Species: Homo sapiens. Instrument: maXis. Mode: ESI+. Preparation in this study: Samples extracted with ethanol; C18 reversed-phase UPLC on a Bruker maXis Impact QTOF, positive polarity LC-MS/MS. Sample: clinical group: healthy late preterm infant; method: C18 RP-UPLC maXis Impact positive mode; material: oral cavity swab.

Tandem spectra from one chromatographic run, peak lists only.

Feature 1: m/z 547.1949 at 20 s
mz,I
233.076,17
337.104,100
338.108,23

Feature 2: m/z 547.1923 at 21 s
mz,I
233.079,15
337.104,100
338.108,19
339.109,4

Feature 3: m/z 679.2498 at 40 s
mz,I
337.104,42
338.108,7
365.136,100
366.138,22

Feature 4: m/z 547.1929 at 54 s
mz,I
233.077,17
337.103,100
338.106,19

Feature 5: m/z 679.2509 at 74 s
mz,I
337.104,54
338.108,7
365.136,100
366.139,20

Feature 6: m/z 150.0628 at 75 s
mz,I
77.039,16
95.050,26
105.035,100
106.039,14

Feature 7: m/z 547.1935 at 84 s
mz,I
233.077,13
337.104,100
338.106,19

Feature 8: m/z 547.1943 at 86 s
mz,I
233.077,15
337.104,100
338.107,23

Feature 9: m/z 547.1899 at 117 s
mz,I
233.078,13
337.104,100
338.108,23

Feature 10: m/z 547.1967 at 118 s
mz,I
233.078,14
337.104,100
338.107,18

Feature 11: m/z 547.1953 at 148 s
mz,I
233.076,11
337.104,100
338.108,19
339.112,4

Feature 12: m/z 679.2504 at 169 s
mz,I
337.104,50
338.109,11
365.136,100
366.141,20

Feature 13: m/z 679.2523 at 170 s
mz,I
337.104,54
338.108,11
365.135,100
366.139,21

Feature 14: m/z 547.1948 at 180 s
mz,I
233.077,13
337.105,100
338.107,18
339.109,4

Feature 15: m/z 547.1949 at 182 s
mz,I
233.077,15
337.104,100
338.108,21

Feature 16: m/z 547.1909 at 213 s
mz,I
233.076,17
337.104,100
338.106,18

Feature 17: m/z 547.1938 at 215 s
mz,I
233.078,15
337.104,100
338.108,19

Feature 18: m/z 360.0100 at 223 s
mz,I
105.033,75
163.075,100
164.079,11

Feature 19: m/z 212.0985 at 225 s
mz,I
77.039,8
95.050,13
105.034,100
106.038,6
129.048,5
149.060,41

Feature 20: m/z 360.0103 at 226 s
mz,I
105.033,90
106.038,15
163.075,100
164.079,9
197.010,5
215.022,9

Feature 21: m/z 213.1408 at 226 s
mz,I
77.039,5
84.960,7
95.048,8
105.033,100
106.037,10
129.046,9
149.060,42
150.064,7

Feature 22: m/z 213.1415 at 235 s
mz,I
77.041,8
95.048,13
105.034,100
106.037,14
113.018,4
129.048,23
149.061,39
150.063,7

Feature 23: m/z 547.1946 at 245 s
mz,I
233.079,16
337.104,100
338.106,27

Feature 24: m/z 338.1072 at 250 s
mz,I
105.036,28
149.059,26
167.025,26
181.035,23
215.021,70
338.106,100

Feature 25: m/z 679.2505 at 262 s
mz,I
337.105,50
338.107,10
365.136,100
366.138,15

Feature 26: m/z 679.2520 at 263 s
mz,I
337.103,57
338.106,12
365.136,100
366.138,19

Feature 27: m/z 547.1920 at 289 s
mz,I
233.077,14
337.104,100
338.107,22

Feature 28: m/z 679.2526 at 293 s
mz,I
337.103,59
338.109,10
365.135,100
366.140,23

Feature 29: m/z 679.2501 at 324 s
mz,I
337.103,48
338.106,11
365.136,100
366.139,20

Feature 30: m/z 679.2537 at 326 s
mz,I
337.104,49
338.105,9
365.136,100
366.138,22
367.141,5

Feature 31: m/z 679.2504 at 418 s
mz,I
337.105,64
338.105,10
365.135,100
366.139,31

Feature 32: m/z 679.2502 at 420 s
mz,I
337.104,52
338.106,11
365.134,100
366.138,23
367.140,5

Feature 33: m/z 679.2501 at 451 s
mz,I
337.104,46
338.109,8
365.136,100
366.140,22

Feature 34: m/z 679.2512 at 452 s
mz,I
337.104,46
338.107,11
365.135,100
366.141,24
367.142,5

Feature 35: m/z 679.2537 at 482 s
mz,I
337.104,58
338.107,15
365.135,100
366.140,22

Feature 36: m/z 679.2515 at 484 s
mz,I
337.104,60
338.107,10
365.072,5
365.135,100
366.141,26
367.142,4

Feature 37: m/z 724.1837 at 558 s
mz,I
117.092,73
175.132,78
337.105,54
380.244,86
389.250,58
438.293,100
447.289,82
467.310,73
496.335,62
525.349,60

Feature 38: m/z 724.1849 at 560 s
mz,I
389.251,61
409.270,72
438.286,81
447.293,70
467.306,100
496.325,55
505.327,71
563.375,58
621.416,52
679.466,50

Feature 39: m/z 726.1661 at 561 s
mz,I
117.091,9
380.249,11
409.269,13
438.288,12
447.295,12
467.311,13
467.811,13
505.335,13
679.460,11
726.168,100

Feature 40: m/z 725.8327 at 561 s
mz,I
337.107,7
389.252,9
409.269,8
438.286,10
447.295,8
467.315,12
496.331,10
505.333,7
563.374,7
725.834,100

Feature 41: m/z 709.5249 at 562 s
mz,I
108.087,18
117.090,27
137.106,16
166.129,14
175.133,18
184.072,22
233.175,18
337.104,15
365.135,100
366.137,25

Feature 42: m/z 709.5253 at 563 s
mz,I
108.086,21
117.092,15
137.106,16
157.123,11
166.127,11
175.133,19
184.073,20
233.176,12
365.136,100
366.138,17

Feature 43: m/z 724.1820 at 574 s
mz,I
175.132,71
389.250,81
409.266,65
438.288,100
447.289,85
467.307,84
496.330,84
505.339,65
621.415,62
679.461,63

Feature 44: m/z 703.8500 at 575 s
mz,I
117.090,29
175.133,18
184.073,100
223.061,15
299.061,15
355.071,26
356.072,14
359.026,14
365.134,37
366.138,13

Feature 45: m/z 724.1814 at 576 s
mz,I
117.090,85
389.252,67
409.267,68
438.284,100
467.311,83
496.327,71
505.332,64
525.350,92
563.378,68
679.460,81

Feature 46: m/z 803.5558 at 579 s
mz,I
117.090,12
175.132,11
409.267,15
438.285,28
447.290,11
496.331,19
525.349,15
679.464,14
795.551,12
803.560,100

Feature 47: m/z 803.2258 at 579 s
mz,I
117.091,10
409.267,10
438.285,9
447.292,10
467.312,16
496.329,14
525.352,9
679.465,10
737.503,11
803.224,100

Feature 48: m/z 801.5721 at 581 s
mz,I
117.090,52
389.254,53
409.267,53
438.291,64
447.286,56
467.311,100
496.326,54
525.349,100
554.375,64
737.504,70

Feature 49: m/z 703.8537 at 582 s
mz,I
108.085,9
115.075,11
117.092,24
157.124,8
175.130,14
184.072,100
185.077,7
339.289,31
340.292,9
365.136,71

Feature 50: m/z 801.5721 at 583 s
mz,I
117.090,63
175.133,77
409.268,63
438.290,86
447.291,87
467.310,76
496.332,100
525.353,82
679.462,65
795.542,76

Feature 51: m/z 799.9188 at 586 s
mz,I
117.091,63
175.132,61
186.123,57
409.266,85
438.288,99
467.308,100
496.328,80
525.351,75
554.373,92
737.504,63

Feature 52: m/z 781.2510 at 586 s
mz,I
99.080,7
115.078,10
117.091,24
175.131,12
184.073,100
233.173,11
337.103,10
725.500,7
725.829,10
726.169,7

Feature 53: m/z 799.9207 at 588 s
mz,I
117.092,45
380.245,50
389.251,49
409.268,65
438.290,51
438.788,50
447.298,46
467.309,100
496.331,65
525.354,63

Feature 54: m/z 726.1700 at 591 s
mz,I
117.091,12
175.131,11
409.262,9
409.771,9
438.289,17
447.294,12
467.310,11
496.332,11
563.377,10
726.169,100

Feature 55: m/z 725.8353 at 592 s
mz,I
117.091,9
175.133,10
389.251,8
409.270,7
438.289,9
447.289,11
467.304,10
496.333,7
621.419,7
725.835,100

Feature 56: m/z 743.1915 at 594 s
mz,I
117.090,28
175.134,52
184.073,100
337.104,38
447.292,43
496.328,29
496.836,32
505.332,33
525.353,33
603.529,34

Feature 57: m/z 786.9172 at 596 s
mz,I
87.044,8
108.086,23
115.074,17
117.091,31
137.106,9
166.128,12
175.133,25
184.073,100
233.174,13
679.462,8

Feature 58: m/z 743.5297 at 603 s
mz,I
117.090,89
186.123,60
409.267,76
438.289,80
447.294,78
467.312,95
496.329,100
554.381,64
621.415,72
737.500,70

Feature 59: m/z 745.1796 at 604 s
mz,I
186.123,7
409.266,8
438.286,9
447.289,9
467.306,8
496.327,9
525.352,7
563.379,7
679.464,8
745.179,100

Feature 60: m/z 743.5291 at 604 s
mz,I
117.091,93
175.132,56
380.243,62
447.290,74
467.308,100
496.334,66
505.333,58
525.351,70
679.458,50
737.495,68

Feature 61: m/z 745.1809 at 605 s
mz,I
117.092,9
389.252,7
409.266,7
438.288,9
467.310,9
496.331,6
505.334,7
621.418,7
737.507,9
745.181,100

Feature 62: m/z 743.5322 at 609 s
mz,I
117.090,100
175.132,96
186.123,70
389.250,85
409.265,90
438.289,97
447.294,97
467.310,71
505.334,83
679.459,71

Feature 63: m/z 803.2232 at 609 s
mz,I
117.090,11
157.122,10
380.246,10
409.270,11
467.311,17
496.333,11
525.352,10
554.371,12
795.549,9
803.223,100

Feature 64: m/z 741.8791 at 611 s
mz,I
117.091,85
175.133,63
380.245,66
389.250,73
409.266,67
438.290,98
447.290,65
467.311,100
496.331,77
505.331,70

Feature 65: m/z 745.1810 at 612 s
mz,I
117.091,8
380.246,8
409.269,7
438.288,10
447.293,7
467.308,9
496.330,11
554.373,7
679.457,7
745.180,100

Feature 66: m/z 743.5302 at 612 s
mz,I
175.133,68
380.246,71
438.289,96
447.291,77
467.308,100
496.331,85
525.351,65
621.419,64
679.462,65
737.503,67

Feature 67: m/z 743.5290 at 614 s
mz,I
117.091,81
175.134,72
409.268,58
438.288,100
447.291,78
467.308,90
496.332,74
563.374,58
621.421,59
737.501,67

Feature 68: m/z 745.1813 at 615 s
mz,I
117.092,8
409.265,8
438.287,11
447.293,10
467.312,11
496.332,10
621.420,8
679.459,9
737.502,8
745.181,100

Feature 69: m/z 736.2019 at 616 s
mz,I
117.091,100
175.132,62
186.125,54
380.244,59
389.252,54
409.265,72
438.287,62
447.293,81
467.308,65
496.330,59

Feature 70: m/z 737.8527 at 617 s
mz,I
117.091,100
175.131,89
389.249,71
409.266,83
438.288,80
447.292,81
467.310,79
496.333,79
563.375,73
621.420,69

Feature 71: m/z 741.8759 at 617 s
mz,I
117.091,76
380.246,75
409.269,85
438.288,100
447.292,97
467.308,96
496.332,75
505.335,81
525.350,76
679.455,71

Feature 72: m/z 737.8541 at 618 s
mz,I
117.091,100
175.133,75
389.251,84
409.267,67
438.289,63
447.291,76
467.309,76
496.331,68
505.332,54
621.419,57

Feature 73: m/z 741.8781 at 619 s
mz,I
380.244,68
389.252,71
409.267,71
438.289,93
447.293,70
467.308,100
496.328,81
525.353,67
679.464,79
737.502,80

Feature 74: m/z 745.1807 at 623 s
mz,I
389.249,8
409.268,11
438.287,10
447.290,9
467.311,12
496.331,8
505.334,7
679.462,7
737.502,10
745.183,100

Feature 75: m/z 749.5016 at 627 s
mz,I
115.077,6
117.091,11
423.190,6
745.187,9
745.513,20
745.776,6
745.851,100
746.185,62
746.518,20
749.499,7

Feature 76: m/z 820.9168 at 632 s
mz,I
117.091,80
175.131,72
380.248,67
409.270,56
438.289,69
447.291,52
467.309,100
496.327,76
679.451,58
737.505,49

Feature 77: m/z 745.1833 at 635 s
mz,I
409.267,9
438.287,11
447.291,8
467.308,10
496.328,9
505.331,9
563.374,7
679.458,6
737.502,7
745.182,100

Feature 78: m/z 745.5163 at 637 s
mz,I
175.132,12
380.248,11
389.250,12
438.291,14
447.293,14
467.310,12
496.329,13
563.373,12
737.503,12
745.515,100

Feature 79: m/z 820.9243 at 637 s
mz,I
117.091,94
175.133,70
186.122,55
438.287,60
447.294,54
467.313,66
496.333,100
583.893,52
737.502,66
795.544,86

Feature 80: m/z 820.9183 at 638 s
mz,I
108.087,74
117.091,81
409.266,92
438.291,79
447.294,78
496.333,95
525.356,80
563.378,73
679.461,83
795.550,100

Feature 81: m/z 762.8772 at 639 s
mz,I
117.090,43
175.132,100
409.264,46
438.286,55
447.294,47
496.330,52
525.350,48
621.414,52
679.461,54
737.497,51

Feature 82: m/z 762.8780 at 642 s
mz,I
117.091,100
175.134,59
380.248,60
409.267,58
438.290,67
467.307,72
496.331,73
505.334,66
554.365,55
737.498,56

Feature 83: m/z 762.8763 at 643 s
mz,I
117.091,70
175.133,59
389.251,56
438.287,52
467.311,78
496.329,100
505.331,60
525.353,59
679.464,58
737.507,61

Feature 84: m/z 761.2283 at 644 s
mz,I
117.091,84
175.132,60
233.173,65
389.250,57
409.266,99
438.289,100
447.292,65
467.312,84
496.332,69
679.463,57

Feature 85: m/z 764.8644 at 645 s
mz,I
117.091,16
380.245,17
409.264,19
438.288,19
447.294,17
467.309,22
496.330,16
525.351,22
737.505,15
764.861,100

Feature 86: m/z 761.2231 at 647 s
mz,I
117.092,57
175.133,65
389.250,61
409.264,51
438.287,100
447.291,74
467.306,72
467.815,51
496.328,56
525.350,68

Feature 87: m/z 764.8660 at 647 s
mz,I
117.090,14
389.251,16
409.269,23
438.285,22
447.293,19
467.310,26
496.334,17
525.348,16
737.500,17
764.862,100

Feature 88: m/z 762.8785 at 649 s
mz,I
117.090,77
175.133,69
380.247,69
438.291,91
447.292,100
467.309,83
496.330,84
525.347,73
679.462,78
737.506,81

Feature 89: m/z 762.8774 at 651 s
mz,I
117.091,85
175.133,100
409.267,68
438.289,91
447.290,67
467.309,94
496.329,81
505.333,79
525.351,68
737.502,81

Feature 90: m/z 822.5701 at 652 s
mz,I
117.091,17
409.266,16
438.291,14
447.294,11
467.309,15
496.331,14
496.831,12
525.349,18
737.501,14
822.573,100

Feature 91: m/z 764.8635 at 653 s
mz,I
409.268,17
438.290,22
447.294,14
467.308,17
496.331,21
525.352,16
621.417,14
679.459,14
737.502,14
764.865,100

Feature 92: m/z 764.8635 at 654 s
mz,I
117.091,13
380.248,13
409.266,17
438.288,23
447.290,15
467.308,18
496.334,20
525.351,14
554.374,13
764.864,100

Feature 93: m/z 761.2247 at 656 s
mz,I
117.091,66
409.266,65
438.289,71
447.292,66
467.308,100
496.330,75
525.350,65
621.418,57
679.460,59
737.500,61

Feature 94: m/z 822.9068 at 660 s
mz,I
380.245,16
409.268,23
447.293,14
467.310,27
496.331,25
525.351,18
554.375,18
583.395,16
612.411,14
822.906,100

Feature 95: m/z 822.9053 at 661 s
mz,I
117.090,20
409.268,22
438.290,23
467.310,26
496.330,27
525.350,21
554.372,19
583.393,18
737.502,19
822.906,100

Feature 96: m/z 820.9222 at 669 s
mz,I
117.091,96
186.123,63
438.287,100
447.294,61
467.311,83
496.333,68
525.351,61
554.373,72
679.463,65
737.500,61

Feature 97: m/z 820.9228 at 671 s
mz,I
117.092,100
175.131,88
409.266,68
438.286,81
467.310,66
496.329,79
525.349,76
554.371,66
679.460,59
795.543,61

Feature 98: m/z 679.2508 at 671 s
mz,I
337.106,55
338.108,5
365.135,100
366.139,19

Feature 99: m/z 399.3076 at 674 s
mz,I
115.965,19
116.970,9
117.958,10
133.972,13
379.316,6
399.307,100

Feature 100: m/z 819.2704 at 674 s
mz,I
117.091,88
175.132,68
409.267,72
438.288,100
447.292,69
467.308,84
496.833,71
505.333,61
554.369,97
795.543,69
